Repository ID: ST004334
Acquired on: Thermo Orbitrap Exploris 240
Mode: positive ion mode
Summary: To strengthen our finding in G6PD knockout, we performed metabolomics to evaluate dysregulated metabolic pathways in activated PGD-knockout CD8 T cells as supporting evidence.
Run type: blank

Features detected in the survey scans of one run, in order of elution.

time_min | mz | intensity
3.19 | 242.071 | 4.4e4
3.19 | 202.143 | 4.2e4
3.19 | 436.342 | 4.0e4
3.19 | 259.098 | 3.9e4
3.19 | 126.127 | 3.8e4
3.19 | 253.923 | 3.6e4
3.19 | 330.196 | 3.4e4
3.19 | 218.054 | 3.3e4
3.19 | 168.138 | 3.1e4
3.19 | 175.029 | 3.0e4
3.19 | 237.096 | 2.7e4
3.19 | 305.116 | 2.6e4
3.19 | 332.207 | 2.6e4
3.19 | 280.084 | 2.4e4
3.19 | 262.097 | 2.4e4
3.19 | 233.082 | 2.3e4
3.19 | 328.180 | 2.1e4
3.19 | 476.264 | 2.1e4
3.19 | 354.216 | 2.1e4
3.19 | 283.143 | 1.9e4
3.19 | 303.148 | 1.8e4
3.19 | 359.888 | 1.8e4
3.19 | 290.196 | 1.8e4
3.19 | 226.084 | 1.8e4
3.19 | 304.162 | 1.8e4
3.19 | 335.869 | 1.6e4
3.19 | 304.156 | 1.6e4
3.19 | 254.051 | 1.5e4
3.19 | 279.106 | 1.3e4
3.25 | 123.080 | 2.3e4
3.28 | 179.127 | 4.4e4
3.28 | 509.548 | 7.9e3
3.31 | 204.994 | 7.8e4
3.31 | 267.968 | 7.7e4
3.31 | 269.966 | 6.9e4
3.31 | 218.175 | 4.9e4
3.31 | 181.026 | 4.6e4
3.31 | 284.331 | 2.5e4
3.31 | 254.938 | 1.8e4
3.31 | 253.227 | 1.4e4
3.31 | 155.106 | 1.2e4
3.33 | 391.284 | 1.5e5
3.33 | 165.965 | 1.2e5
3.33 | 252.939 | 8.4e4
3.33 | 250.941 | 8.3e4
3.33 | 199.001 | 7.6e4
3.33 | 217.104 | 6.9e4
3.33 | 318.900 | 6.6e4
3.33 | 201.236 | 6.6e4
3.33 | 261.131 | 6.4e4
3.33 | 239.079 | 6.0e4
3.33 | 174.160 | 5.1e4
3.33 | 138.992 | 4.9e4
3.33 | 305.157 | 4.7e4
3.33 | 207.159 | 4.6e4
3.33 | 206.992 | 4.4e4
3.33 | 192.159 | 3.9e4
3.33 | 297.202 | 3.7e4
3.33 | 125.953 | 3.6e4
3.33 | 188.128 | 3.6e4
3.33 | 193.143 | 3.4e4
3.33 | 334.874 | 3.3e4
3.33 | 538.567 | 3.2e4
3.33 | 214.144 | 3.1e4
3.33 | 168.123 | 3.0e4
3.33 | 216.159 | 3.0e4
3.33 | 208.990 | 3.0e4
3.33 | 239.128 | 2.9e4
3.33 | 191.164 | 2.9e4
3.33 | 209.138 | 2.6e4
3.33 | 210.899 | 2.6e4
3.33 | 684.203 | 2.5e4
3.33 | 160.916 | 2.4e4
3.33 | 175.096 | 2.4e4
3.33 | 420.332 | 2.4e4
3.33 | 173.078 | 2.4e4
3.33 | 422.195 | 2.1e4
3.33 | 226.888 | 2.0e4
3.33 | 225.888 | 2.0e4
3.33 | 272.113 | 1.9e4
3.33 | 625.236 | 1.8e4
3.33 | 165.112 | 1.7e4
3.33 | 352.215 | 1.7e4
3.33 | 239.141 | 1.7e4
3.33 | 140.995 | 1.7e4
3.33 | 202.921 | 1.6e4
3.33 | 228.885 | 1.6e4
3.33 | 327.008 | 1.6e4
3.33 | 291.860 | 1.5e4
3.33 | 227.906 | 1.5e4
3.33 | 266.880 | 1.5e4
3.33 | 162.913 | 1.5e4
3.33 | 184.169 | 1.5e4
3.33 | 146.925 | 1.5e4
3.33 | 216.196 | 1.5e4
3.33 | 126.102 | 1.5e4
3.33 | 166.980 | 1.4e4
3.33 | 186.943 | 1.4e4
3.33 | 167.106 | 1.4e4
3.33 | 538.161 | 1.4e4
3.33 | 341.228 | 1.4e4
3.33 | 264.954 | 1.4e4
3.33 | 194.887 | 1.4e4
3.33 | 271.964 | 1.4e4
3.33 | 180.138 | 1.3e4
3.33 | 131.070 | 1.3e4
3.33 | 326.843 | 1.3e4
3.33 | 192.888 | 1.3e4
3.33 | 123.091 | 1.3e4
3.33 | 172.169 | 1.3e4
3.33 | 293.174 | 1.3e4
3.33 | 222.010 | 1.2e4
3.33 | 182.190 | 1.2e4
3.33 | 247.059 | 1.2e4
3.33 | 128.070 | 1.2e4
3.33 | 268.893 | 1.2e4
3.33 | 145.979 | 1.2e4
3.33 | 349.183 | 1.1e4
3.33 | 194.117 | 1.1e4
3.33 | 211.133 | 1.1e4
3.33 | 699.255 | 1.1e4
3.33 | 170.153 | 1.1e4
3.33 | 246.074 | 1.0e4
3.33 | 123.116 | 1.0e4
3.33 | 227.200 | 9.0e3
3.36 | 195.126 | 7.4e4
3.36 | 272.185 | 6.3e4
3.36 | 177.112 | 4.9e4
3.36 | 195.118 | 2.7e4
3.36 | 200.247 | 2.6e4
3.36 | 195.130 | 2.3e4
3.36 | 239.142 | 2.0e4
3.36 | 195.117 | 2.0e4
3.36 | 297.133 | 1.9e4
3.36 | 239.157 | 1.8e4
3.36 | 241.153 | 1.6e4
3.36 | 294.227 | 1.5e4
3.36 | 128.951 | 1.3e4
3.36 | 238.147 | 1.3e4
3.36 | 208.938 | 1.2e4
3.36 | 123.055 | 1.1e4
3.39 | 327.201 | 1.5e5
3.39 | 195.129 | 2.5e4
3.39 | 239.155 | 1.6e4
3.42 | 290.884 | 7.2e4
3.42 | 149.023 | 6.9e4
3.42 | 212.069 | 3.9e4
3.42 | 462.820 | 1.7e4
3.42 | 346.131 | 1.2e4
3.44 | 139.119 | 5.3e4
3.44 | 396.848 | 3.1e4
3.47 | 257.127 | 3.1e4
3.47 | 426.840 | 1.1e4
3.50 | 139.119 | 1.3e5
3.50 | 157.129 | 8.3e4
3.50 | 148.133 | 5.1e4
3.50 | 165.138 | 4.5e4
3.50 | 203.139 | 2.9e4
3.50 | 312.238 | 2.3e4
3.50 | 167.150 | 2.3e4
3.50 | 199.144 | 2.2e4
3.50 | 184.175 | 1.9e4
3.50 | 141.135 | 1.7e4
3.50 | 184.185 | 1.7e4
3.50 | 185.159 | 1.6e4
3.50 | 159.145 | 1.5e4
3.50 | 125.989 | 1.5e4
3.50 | 162.148 | 1.5e4
3.50 | 332.852 | 1.5e4
3.50 | 737.546 | 1.1e4
3.52 | 224.175 | 1.3e5
3.52 | 255.111 | 1.2e5
3.52 | 238.227 | 1.2e5
3.52 | 145.170 | 1.2e5
3.52 | 250.891 | 1.1e5
3.52 | 160.133 | 1.1e5
3.52 | 196.154 | 1.1e5
3.52 | 186.196 | 1.0e5
3.52 | 226.191 | 8.8e4
3.52 | 211.180 | 7.5e4
3.52 | 328.200 | 7.3e4
3.52 | 187.180 | 7.3e4
3.52 | 228.207 | 6.9e4
3.52 | 229.191 | 6.9e4
3.52 | 169.169 | 5.2e4
3.52 | 140.120 | 4.7e4
3.52 | 257.106 | 4.7e4
3.52 | 253.095 | 4.2e4
3.52 | 224.195 | 3.8e4
3.52 | 252.207 | 3.6e4
3.52 | 268.211 | 3.4e4
3.52 | 193.169 | 3.3e4
3.52 | 301.153 | 3.2e4
3.52 | 213.215 | 3.2e4
3.52 | 173.201 | 3.1e4
3.52 | 158.130 | 2.9e4
3.52 | 488.300 | 2.8e4
3.52 | 330.196 | 2.5e4
3.52 | 158.164 | 2.5e4
3.52 | 254.222 | 2.5e4
3.52 | 208.180 | 2.3e4
3.52 | 198.160 | 2.1e4
3.52 | 266.865 | 2.0e4
3.52 | 352.200 | 2.0e4
3.52 | 267.217 | 1.8e4
3.52 | 280.084 | 1.8e4
3.52 | 409.200 | 1.7e4
3.52 | 227.175 | 1.7e4
3.52 | 128.118 | 1.6e4
3.52 | 327.169 | 1.4e4
3.52 | 283.143 | 1.4e4
3.52 | 249.207 | 1.3e4
3.52 | 312.147 | 1.1e4
3.52 | 137.107 | 1.1e4
3.52 | 165.981 | 1.1e4
3.52 | 375.861 | 1.1e4
3.52 | 288.107 | 8.6e3
3.55 | 179.042 | 1.0e5
3.55 | 303.168 | 1.0e4
3.55 | 412.822 | 9.3e3
3.58 | 157.129 | 5.0e4
3.58 | 233.064 | 3.7e4
3.58 | 305.116 | 2.3e4
3.58 | 157.127 | 1.8e4
3.58 | 259.122 | 1.2e4
3.58 | 364.342 | 9.6e3
3.60 | 315.160 | 1.4e5
3.60 | 142.122 | 1.1e5
3.60 | 231.066 | 9.8e4
3.60 | 404.227 | 9.3e4
3.60 | 139.127 | 9.2e4
3.60 | 356.187 | 7.5e4
3.60 | 207.066 | 7.1e4
3.60 | 304.155 | 6.5e4
3.60 | 237.096 | 6.4e4
3.60 | 400.213 | 6.4e4
3.60 | 325.144 | 6.3e4
3.60 | 157.130 | 5.8e4
3.60 | 205.076 | 5.6e4
3.60 | 382.202 | 5.3e4
3.60 | 410.233 | 5.2e4
3.60 | 124.112 | 5.2e4
3.60 | 285.122 | 5.1e4
3.60 | 377.196 | 4.9e4
3.60 | 235.080 | 4.8e4
3.60 | 343.155 | 4.7e4
3.60 | 291.160 | 4.3e4
3.60 | 289.144 | 4.3e4
3.60 | 139.128 | 4.2e4
3.60 | 358.202 | 4.1e4
3.60 | 192.055 | 4.0e4
3.60 | 252.226 | 3.9e4
3.60 | 328.121 | 3.9e4
3.60 | 279.254 | 3.5e4
3.60 | 153.138 | 3.4e4
3.60 | 305.139 | 3.3e4
3.60 | 428.092 | 3.2e4
3.60 | 360.218 | 3.2e4
3.60 | 209.064 | 3.1e4
3.60 | 349.165 | 3.1e4
3.60 | 306.154 | 3.0e4
3.60 | 250.108 | 3.0e4
3.60 | 359.186 | 2.9e4
3.60 | 207.074 | 2.8e4
3.60 | 327.143 | 2.8e4
3.60 | 430.260 | 2.8e4
3.60 | 330.171 | 2.6e4
3.60 | 430.242 | 2.5e4
3.60 | 374.197 | 2.5e4
3.60 | 383.186 | 2.5e4
3.60 | 358.184 | 2.4e4
3.60 | 412.232 | 2.4e4
3.60 | 448.101 | 2.3e4
3.60 | 276.131 | 2.2e4
3.60 | 429.276 | 2.2e4
3.60 | 378.060 | 2.1e4
3.60 | 464.114 | 2.1e4
3.60 | 446.103 | 2.0e4
3.60 | 360.200 | 1.9e4
3.60 | 195.185 | 1.9e4
3.60 | 466.112 | 1.8e4
3.60 | 279.124 | 1.7e4
3.60 | 332.187 | 1.7e4
3.60 | 276.124 | 1.7e4
3.60 | 302.140 | 1.6e4
3.60 | 170.128 | 1.5e4
3.60 | 303.124 | 1.4e4
3.60 | 261.113 | 1.4e4
3.60 | 200.893 | 1.2e4
3.60 | 307.114 | 1.2e4
3.60 | 510.436 | 1.1e4
3.63 | 194.071 | 3.0e4
3.63 | 260.073 | 1.8e4
3.63 | 260.090 | 1.6e4
3.63 | 267.975 | 1.3e4
3.66 | 190.040 | 5.1e4
3.66 | 192.038 | 2.0e4
3.66 | 248.118 | 1.5e4
3.66 | 265.977 | 1.5e4
3.66 | 306.858 | 1.5e4
3.66 | 179.025 | 1.1e4
3.66 | 261.079 | 1.1e4
3.68 | 372.830 | 1.5e4
3.68 | 146.117 | 9.3e3
3.71 | 200.232 | 2.1e4
3.71 | 241.941 | 1.5e4
3.73 | 234.066 | 1.3e5
3.73 | 138.993 | 1.0e5
3.73 | 140.991 | 3.7e4
3.73 | 278.931 | 2.7e4
3.73 | 299.010 | 2.3e4
3.73 | 260.965 | 2.3e4
3.73 | 219.104 | 2.1e4
3.73 | 135.982 | 2.0e4
3.73 | 658.509 | 2.0e4
3.73 | 198.148 | 1.7e4
3.73 | 678.478 | 1.7e4
3.73 | 164.981 | 1.6e4
3.73 | 194.886 | 1.6e4
3.73 | 226.912 | 1.4e4
3.73 | 329.005 | 1.3e4
3.73 | 202.243 | 1.2e4
3.73 | 259.907 | 1.1e4
3.73 | 698.255 | 1.1e4
3.73 | 146.925 | 1.1e4
3.73 | 240.918 | 9.5e3
3.75 | 265.886 | 1.0e5
3.75 | 267.968 | 1.0e5
3.75 | 269.966 | 8.9e4
3.75 | 267.885 | 8.6e4
3.75 | 274.941 | 8.4e4
3.75 | 120.982 | 6.8e4
3.75 | 236.064 | 6.7e4
3.75 | 276.939 | 6.5e4
3.75 | 152.128 | 6.4e4
3.75 | 145.979 | 5.3e4
3.75 | 162.992 | 5.2e4
3.75 | 179.065 | 5.2e4
3.75 | 436.342 | 4.5e4
3.75 | 179.162 | 3.6e4
3.75 | 482.405 | 3.4e4
3.75 | 392.287 | 3.4e4
3.75 | 526.431 | 3.4e4
3.75 | 468.389 | 2.9e4
3.75 | 512.415 | 2.8e4
3.75 | 180.032 | 2.7e4
3.75 | 163.995 | 2.6e4
3.75 | 276.934 | 2.6e4
3.75 | 210.898 | 2.5e4
3.75 | 225.044 | 2.4e4
3.75 | 258.967 | 2.4e4
3.75 | 452.394 | 2.3e4
3.75 | 212.897 | 2.3e4
3.75 | 137.115 | 2.2e4
3.75 | 614.483 | 2.2e4
3.75 | 324.845 | 2.2e4
3.75 | 147.977 | 2.1e4
3.75 | 400.887 | 2.0e4
3.75 | 722.505 | 2.0e4
3.75 | 244.933 | 2.0e4
3.75 | 232.050 | 1.9e4
3.75 | 424.363 | 1.9e4
3.75 | 193.143 | 1.9e4
3.75 | 192.888 | 1.9e4
3.75 | 301.008 | 1.9e4
3.75 | 269.883 | 1.9e4
3.75 | 122.980 | 1.8e4
3.75 | 464.373 | 1.8e4
3.75 | 271.964 | 1.8e4
3.75 | 600.468 | 1.7e4
3.75 | 625.236 | 1.7e4
3.75 | 644.494 | 1.6e4
3.75 | 196.069 | 1.6e4
3.75 | 538.162 | 1.6e4
3.75 | 264.954 | 1.5e4
3.75 | 266.914 | 1.5e4
3.75 | 189.138 | 1.4e4
3.75 | 224.914 | 1.4e4
3.75 | 227.200 | 1.4e4
3.75 | 280.929 | 1.4e4
3.75 | 261.905 | 1.4e4
3.75 | 612.181 | 1.4e4
3.75 | 634.452 | 1.3e4
3.75 | 200.243 | 1.3e4
3.75 | 590.426 | 1.3e4
3.75 | 203.035 | 1.3e4
3.75 | 278.938 | 1.3e4
3.75 | 628.499 | 1.2e4
3.75 | 546.399 | 1.2e4
3.75 | 366.873 | 1.1e4
3.75 | 252.076 | 1.1e4
3.75 | 293.174 | 1.1e4
3.78 | 570.457 | 2.5e4
3.78 | 702.536 | 1.9e4
3.78 | 404.858 | 1.5e4
3.80 | 122.099 | 2.5e4
3.80 | 304.899 | 2.2e4
3.80 | 306.986 | 1.7e4
3.80 | 292.876 | 1.1e4
3.83 | 292.144 | 1.4e5
